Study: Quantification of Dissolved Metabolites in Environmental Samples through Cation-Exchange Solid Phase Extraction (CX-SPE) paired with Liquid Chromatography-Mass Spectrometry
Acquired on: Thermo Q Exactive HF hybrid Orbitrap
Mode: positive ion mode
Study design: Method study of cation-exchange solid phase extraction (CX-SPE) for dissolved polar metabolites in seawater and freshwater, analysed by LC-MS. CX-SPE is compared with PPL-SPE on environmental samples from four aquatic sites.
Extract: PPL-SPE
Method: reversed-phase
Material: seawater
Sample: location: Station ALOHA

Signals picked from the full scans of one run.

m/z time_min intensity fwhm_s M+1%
500.681 0.70 2.3e6 2 -
498.684 0.70 2.3e6 2 -
277.098 0.70 2.0e6 5 13
558.639 0.70 1.9e6 3 -
438.728 0.70 1.8e6 2 -
556.642 0.70 1.7e6 2 -
450.754 0.70 1.6e6 2 -
268.846 0.70 1.5e6 2 -
444.719 0.70 1.2e6 2 -
616.598 0.70 1.2e6 2 -
502.678 0.70 1.2e6 2 -
560.636 0.70 1.2e6 3 -
148.935 0.70 1.1e6 2 -
568.668 0.70 1.0e6 2 -
386.761 0.70 1.0e6 3 -
566.671 0.70 1.0e6 2 -
210.888 0.70 9.1e5 3 -
618.595 0.70 9.0e5 3 -
614.601 0.70 9.0e5 2 -
496.687 0.70 8.8e5 3 -
626.627 0.70 8.4e5 2 -
222.868 0.70 7.6e5 3 -
398.740 0.70 7.6e5 3 -
674.556 0.70 7.5e5 2 -
676.553 0.70 6.9e5 2 -
554.645 0.70 6.1e5 3 -
506.716 0.70 5.9e5 1 -
216.922 0.71 9.4e6 2 -
185.042 0.71 3.3e6 8 6
218.920 0.71 3.1e6 2 -
90.977 0.71 2.5e6 2 -
392.795 0.71 2.3e6 2 -
390.798 0.71 1.8e6 2 -
226.951 0.71 1.8e6 1 -
334.837 0.71 1.8e6 2 -
332.840 0.71 1.7e6 2 -
274.881 0.71 1.6e6 2 -
158.964 0.71 1.6e6 2 -
508.713 0.71 1.2e6 2 -
394.792 0.71 1.1e6 1 -
